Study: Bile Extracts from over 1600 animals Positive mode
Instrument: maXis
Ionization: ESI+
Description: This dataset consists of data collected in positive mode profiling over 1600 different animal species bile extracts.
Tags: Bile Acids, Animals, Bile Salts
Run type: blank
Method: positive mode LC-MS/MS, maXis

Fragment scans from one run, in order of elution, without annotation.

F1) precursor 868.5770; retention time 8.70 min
146.984, 124;
158.953, 88;
200.954, 137;
201.950, 55;
216.918, 224;
226.951, 160;
584.210, 129;
584.303, 824;
585.290, 251;
868.580, 1000

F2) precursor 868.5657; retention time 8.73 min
200.951, 144;
216.923, 115;
226.946, 213;
538.813, 57;
584.221, 126;
584.303, 734;
585.304, 238;
586.304, 167;
866.539, 65;
868.558, 1000

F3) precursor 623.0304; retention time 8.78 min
289.945, 184;
351.958, 178;
393.973, 422;
415.976, 279;
455.983, 269;
475.986, 411;
477.986, 612;
540.000, 1000;
558.014, 350;
623.030, 942

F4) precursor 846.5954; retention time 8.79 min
148.002, 438;
216.919, 110;
226.952, 105;
526.300, 203;
544.222, 140;
544.307, 1000;
545.245, 108;
545.309, 253;
546.312, 105;
562.314, 156

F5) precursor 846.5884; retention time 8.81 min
148.002, 367;
173.984, 98;
204.027, 68;
216.922, 69;
226.951, 133;
526.296, 204;
544.305, 1000;
545.309, 260;
546.295, 86;
829.592, 58

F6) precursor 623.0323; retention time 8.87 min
216.922, 247;
226.955, 241;
393.970, 246;
415.962, 194;
455.986, 269;
475.999, 264;
477.986, 422;
540.004, 976;
558.016, 319;
623.034, 1000

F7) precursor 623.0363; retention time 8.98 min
226.953, 276;
331.953, 204;
393.968, 213;
413.981, 174;
455.988, 248;
475.992, 334;
477.992, 420;
540.007, 820;
558.016, 287;
623.033, 1000

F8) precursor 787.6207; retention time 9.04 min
139.033, 81;
174.946, 52;
184.073, 1000;
185.080, 126;
200.944, 52;
216.925, 145;
218.917, 51;
226.950, 114;
447.814, 58;
649.481, 77

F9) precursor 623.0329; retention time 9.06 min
158.963, 254;
216.924, 416;
226.947, 444;
393.969, 255;
455.986, 351;
475.997, 251;
477.991, 608;
540.005, 913;
558.020, 354;
623.033, 1000

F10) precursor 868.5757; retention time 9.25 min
158.963, 74;
200.955, 97;
216.922, 227;
226.952, 169;
584.191, 91;
584.233, 143;
584.300, 944;
585.303, 339;
586.296, 123;
868.572, 1000

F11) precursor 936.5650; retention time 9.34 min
200.953, 216;
216.910, 133;
218.922, 249;
226.954, 318;
410.862, 115;
430.916, 114;
584.300, 193;
868.578, 1000;
869.569, 502;
870.582, 235

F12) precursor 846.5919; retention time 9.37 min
148.002, 542;
200.953, 129;
204.025, 94;
216.910, 128;
218.919, 130;
226.950, 287;
526.297, 154;
544.312, 1000;
545.305, 311;
677.588, 98

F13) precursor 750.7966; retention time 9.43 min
158.965, 142;
190.914, 60;
200.949, 96;
216.922, 1000;
218.919, 306;
226.952, 858;
284.910, 67;
294.898, 65;
342.868, 108;
352.893, 119

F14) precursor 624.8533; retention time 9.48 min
158.964, 118;
216.923, 243;
218.923, 83;
226.950, 212;
477.965, 56;
477.998, 69;
540.010, 177;
558.019, 58;
622.033, 1000;
623.035, 167

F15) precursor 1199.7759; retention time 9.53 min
326.936, 17;
670.876, 17;
675.336, 18;
733.571, 17;
868.486, 18;
868.556, 36;
869.579, 22;
1195.211, 17;
1197.744, 78;
1199.775, 1000

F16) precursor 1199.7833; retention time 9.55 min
216.919, 21;
226.952, 23;
296.002, 23;
597.428, 21;
868.531, 39;
868.581, 68;
869.484, 28;
869.564, 33;
993.737, 22;
1199.779, 1000

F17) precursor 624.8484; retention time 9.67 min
158.964, 197;
216.920, 435;
226.951, 537;
413.972, 72;
455.982, 76;
539.992, 135;
540.012, 123;
621.916, 77;
622.025, 1000;
623.025, 156

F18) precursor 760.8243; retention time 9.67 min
158.963, 257;
184.035, 60;
184.072, 273;
206.900, 49;
216.922, 752;
218.918, 153;
226.953, 1000;
294.938, 110;
352.846, 59;
352.899, 157

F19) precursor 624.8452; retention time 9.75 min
158.966, 313;
200.950, 54;
216.923, 382;
218.914, 61;
226.953, 526;
475.984, 65;
477.987, 49;
540.001, 181;
622.032, 1000;
623.033, 231

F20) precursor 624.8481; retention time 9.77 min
158.964, 296;
200.950, 99;
216.923, 463;
218.920, 146;
226.951, 525;
477.988, 125;
540.002, 143;
558.010, 88;
622.028, 1000;
623.034, 177

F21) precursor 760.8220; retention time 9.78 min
158.967, 67;
184.074, 197;
200.955, 65;
216.922, 496;
218.923, 147;
226.951, 1000;
227.955, 63;
352.893, 133;
362.921, 109;
420.883, 70

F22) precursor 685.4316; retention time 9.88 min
226.953, 6;
685.431, 1000

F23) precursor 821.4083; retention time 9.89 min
157.081, 98;
158.189, 22;
216.921, 116;
218.905, 24;
226.946, 134;
352.891, 28;
685.249, 28;
685.435, 1000;
686.440, 486;
687.439, 114

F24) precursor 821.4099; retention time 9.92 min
158.963, 97;
200.952, 96;
216.922, 418;
218.914, 117;
226.952, 490;
344.874, 94;
352.885, 72;
685.301, 83;
685.437, 1000;
686.441, 365

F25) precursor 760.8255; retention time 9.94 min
158.963, 302;
184.071, 185;
216.923, 481;
218.923, 209;
226.949, 1000;
294.930, 75;
352.898, 175;
362.925, 134;
420.865, 123;
422.880, 97

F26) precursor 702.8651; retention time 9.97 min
158.934, 32;
158.964, 336;
159.965, 28;
162.045, 48;
216.919, 41;
226.951, 1000;
227.953, 42;
259.956, 27;
294.944, 41;
362.923, 120

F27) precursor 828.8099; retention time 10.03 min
158.962, 98;
216.923, 495;
226.951, 1000;
284.911, 84;
294.953, 63;
352.891, 213;
354.896, 104;
362.934, 127;
420.886, 130;
488.873, 90

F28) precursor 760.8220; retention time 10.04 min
158.963, 159;
162.051, 45;
184.079, 47;
216.919, 354;
218.920, 177;
226.950, 1000;
294.940, 114;
352.891, 141;
362.926, 58;
420.879, 82

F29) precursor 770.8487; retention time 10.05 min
158.964, 162;
216.922, 91;
226.895, 52;
226.918, 89;
226.951, 1000;
228.956, 47;
294.933, 92;
298.020, 35;
362.928, 131;
430.913, 41

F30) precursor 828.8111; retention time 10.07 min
158.966, 157;
216.922, 533;
218.920, 170;
226.953, 1000;
294.942, 87;
352.894, 245;
354.887, 91;
420.882, 91;
422.883, 100;
430.916, 85

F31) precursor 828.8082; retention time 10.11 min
200.954, 91;
216.922, 508;
218.919, 189;
226.951, 1000;
294.940, 99;
352.900, 192;
354.896, 96;
362.923, 137;
420.887, 215;
488.880, 111

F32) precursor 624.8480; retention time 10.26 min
158.963, 388;
216.921, 726;
218.914, 91;
226.950, 741;
475.994, 92;
478.000, 78;
540.015, 164;
558.023, 62;
622.028, 1000;
623.035, 142

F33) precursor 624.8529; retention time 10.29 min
158.962, 556;
216.924, 779;
218.917, 257;
226.952, 570;
294.943, 80;
331.954, 96;
540.009, 200;
621.915, 130;
622.027, 1000;
623.032, 298

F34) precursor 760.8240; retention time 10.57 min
158.965, 223;
184.072, 67;
200.961, 63;
216.921, 670;
218.923, 133;
226.951, 1000;
227.955, 66;
352.860, 63;
352.893, 177;
420.880, 124

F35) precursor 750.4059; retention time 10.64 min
135.004, 48;
216.917, 52;
226.953, 111;
693.369, 47;
709.235, 83;
709.378, 1000;
710.381, 552;
711.249, 36;
711.380, 614;
712.389, 233

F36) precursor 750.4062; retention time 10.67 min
158.967, 35;
216.922, 36;
226.950, 75;
693.362, 40;
709.378, 1000;
710.384, 411;
711.272, 68;
711.377, 511;
712.382, 113;
713.369, 28

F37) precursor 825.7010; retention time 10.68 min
158.956, 88;
216.915, 357;
226.950, 1000;
303.223, 243;
317.237, 105;
352.896, 111;
420.887, 139;
531.429, 103;
554.889, 87;
825.706, 87

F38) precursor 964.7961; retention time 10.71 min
158.962, 179;
216.924, 143;
226.950, 1000;
294.936, 88;
352.884, 91;
362.928, 183;
420.882, 138;
430.914, 139;
488.868, 133;
556.859, 136

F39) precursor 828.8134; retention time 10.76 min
158.965, 160;
216.923, 583;
226.952, 1000;
270.979, 116;
275.202, 108;
303.224, 208;
317.243, 102;
352.894, 329;
420.885, 113;
430.875, 98

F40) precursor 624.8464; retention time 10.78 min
158.961, 314;
216.924, 346;
218.924, 148;
226.948, 565;
286.989, 86;
455.974, 94;
540.005, 175;
621.928, 109;
622.027, 1000;
623.032, 199

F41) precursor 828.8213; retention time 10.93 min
158.965, 208;
216.923, 406;
226.951, 1000;
275.188, 86;
289.212, 99;
294.942, 98;
303.236, 106;
352.894, 80;
362.925, 170;
420.888, 213

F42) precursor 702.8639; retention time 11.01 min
158.962, 305;
176.068, 21;
200.948, 16;
226.950, 1000;
227.937, 18;
227.954, 21;
294.943, 86;
295.020, 15;
362.925, 117;
430.914, 28

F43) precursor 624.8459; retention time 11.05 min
158.964, 333;
216.893, 114;
216.927, 405;
218.918, 143;
226.950, 559;
476.003, 88;
539.990, 118;
622.029, 1000;
623.015, 141;
623.045, 147

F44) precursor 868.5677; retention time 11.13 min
158.961, 96;
200.957, 76;
226.927, 110;
226.951, 1000;
290.963, 80;
294.932, 114;
362.924, 88;
584.299, 235;
585.282, 102;
868.570, 315

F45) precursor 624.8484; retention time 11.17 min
135.001, 108;
158.964, 510;
200.957, 123;
216.924, 238;
218.913, 127;
226.951, 336;
540.010, 204;
558.035, 103;
622.028, 1000;
623.033, 190

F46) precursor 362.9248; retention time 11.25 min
158.962, 1000;
159.977, 57;
226.053, 62;
226.952, 289;
236.233, 56;
296.970, 53;
361.151, 108

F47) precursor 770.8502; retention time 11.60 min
158.963, 158;
200.955, 16;
216.926, 16;
226.949, 1000;
227.960, 20;
228.960, 17;
294.936, 88;
362.925, 108;
430.912, 23;
498.911, 27

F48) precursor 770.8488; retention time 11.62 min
158.963, 215;
162.049, 29;
226.950, 1000;
227.954, 35;
228.960, 18;
294.875, 19;
294.931, 61;
362.920, 130;
430.910, 56;
431.924, 19

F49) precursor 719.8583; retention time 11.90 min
158.964, 357;
176.031, 71;
176.064, 229;
200.951, 69;
226.951, 1000;
227.952, 95;
243.939, 334;
294.935, 106;
312.039, 141;
312.964, 78

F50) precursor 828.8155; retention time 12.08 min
158.959, 141;
200.951, 167;
216.923, 541;
218.909, 93;
226.951, 1000;
270.976, 103;
294.921, 113;
352.897, 168;
420.878, 235;
488.871, 92

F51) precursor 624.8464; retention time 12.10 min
158.963, 400;
200.954, 103;
216.924, 471;
218.919, 137;
226.950, 517;
477.987, 108;
539.980, 137;
540.009, 171;
622.026, 1000;
623.033, 206

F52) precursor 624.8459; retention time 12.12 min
158.962, 274;
200.951, 113;
216.923, 474;
218.918, 207;
226.950, 512;
294.929, 95;
477.988, 80;
540.011, 168;
622.028, 1000;
623.025, 189

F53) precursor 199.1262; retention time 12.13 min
153.047, 111;
153.086, 117;
166.082, 68;
169.078, 178;
170.075, 77;
170.095, 109;
181.113, 1000;
182.118, 135;
183.116, 65;
185.119, 117

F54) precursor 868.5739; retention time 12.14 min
158.965, 125;
200.954, 77;
216.921, 51;
226.953, 148;
584.199, 76;
584.296, 789;
585.214, 43;
585.299, 348;
586.300, 73;
868.573, 1000

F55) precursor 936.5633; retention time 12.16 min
200.957, 81;
226.951, 220;
294.937, 90;
584.288, 305;
868.420, 98;
868.577, 1000;
869.466, 82;
869.565, 349;
870.586, 222;
871.558, 94

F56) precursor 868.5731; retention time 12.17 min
158.968, 41;
200.952, 38;
226.013, 43;
226.950, 135;
294.930, 31;
394.884, 36;
584.301, 559;
585.299, 231;
586.298, 75;
868.572, 1000

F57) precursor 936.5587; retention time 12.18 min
158.959, 192;
200.954, 198;
216.926, 89;
226.951, 267;
584.294, 271;
585.312, 88;
868.443, 108;
868.574, 1000;
869.584, 714;
870.583, 212

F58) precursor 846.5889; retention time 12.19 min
148.003, 240;
200.944, 73;
226.952, 208;
526.294, 167;
544.305, 1000;
545.309, 366;
546.291, 94;
562.319, 64;
828.564, 80;
846.595, 70

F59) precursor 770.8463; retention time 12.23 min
158.962, 187;
226.950, 1000;
227.953, 38;
294.937, 60;
362.922, 211;
363.929, 14;
430.909, 153;
498.903, 17;
566.887, 16

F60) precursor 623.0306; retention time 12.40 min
331.959, 125;
393.970, 167;
413.977, 133;
455.991, 144;
475.988, 173;
477.987, 349;
540.006, 918;
541.008, 149;
558.017, 347;
623.030, 1000

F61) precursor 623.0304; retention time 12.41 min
351.960, 121;
393.974, 237;
413.971, 145;
415.977, 210;
455.986, 207;
475.991, 262;
477.992, 453;
540.006, 1000;
558.017, 358;
623.032, 978

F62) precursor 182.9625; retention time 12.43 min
97.967, 321;
98.967, 106;
113.959, 303;
116.971, 947;
117.976, 98;
130.965, 106;
131.972, 488;
132.947, 141;
132.965, 128;
148.959, 1000

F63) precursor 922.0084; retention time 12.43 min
158.962, 110;
226.941, 126;
301.136, 135;
302.133, 53;
314.862, 52;
573.135, 50;
922.011, 1000

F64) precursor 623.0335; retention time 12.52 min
393.968, 240;
413.975, 172;
415.969, 158;
455.988, 245;
475.994, 263;
477.989, 368;
540.007, 1000;
541.011, 137;
558.016, 288;
623.032, 844

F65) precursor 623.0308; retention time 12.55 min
393.972, 287;
413.980, 170;
415.972, 175;
455.988, 253;
475.996, 304;
477.991, 492;
540.006, 1000;
541.010, 137;
558.019, 372;
623.033, 956

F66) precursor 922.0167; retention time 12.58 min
301.140, 82;
302.140, 44;
565.964, 34;
607.194, 33;
678.972, 30;
729.946, 31;
745.021, 27;
766.223, 22;
848.727, 23;
922.015, 1000

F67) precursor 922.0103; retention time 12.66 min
301.138, 125;
302.128, 23;
316.880, 18;
622.020, 37;
677.960, 27;
683.753, 20;
718.229, 17;
789.995, 44;
886.569, 17;
922.015, 1000

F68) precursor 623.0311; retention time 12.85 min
331.953, 136;
393.967, 241;
413.975, 182;
415.973, 153;
455.986, 179;
475.994, 218;
477.988, 405;
540.005, 1000;
558.018, 372;
623.033, 978

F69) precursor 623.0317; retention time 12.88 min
331.951, 144;
393.970, 249;
413.978, 160;
415.975, 142;
455.988, 227;
475.993, 246;
477.989, 414;
540.007, 1000;
558.019, 315;
623.033, 854

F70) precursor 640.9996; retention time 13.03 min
539.974, 395;
601.956, 455;
601.999, 990;
602.026, 1000;
603.031, 425

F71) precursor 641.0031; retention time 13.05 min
472.359, 234;
602.003, 1000;
603.017, 261;
622.038, 353

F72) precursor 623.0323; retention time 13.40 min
393.971, 234;
413.978, 156;
415.973, 144;
455.987, 195;
475.993, 225;
477.988, 414;
540.007, 1000;
541.008, 125;
558.016, 311;
623.031, 887

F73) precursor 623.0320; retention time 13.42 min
331.954, 137;
393.971, 223;
413.977, 145;
415.972, 135;
455.987, 229;
475.993, 222;
477.987, 360;
540.006, 1000;
558.017, 308;
623.032, 877

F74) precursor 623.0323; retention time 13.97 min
393.969, 206;
413.977, 151;
415.972, 130;
455.985, 175;
475.992, 238;
477.989, 377;
540.006, 1000;
541.009, 129;
558.018, 312;
623.032, 839
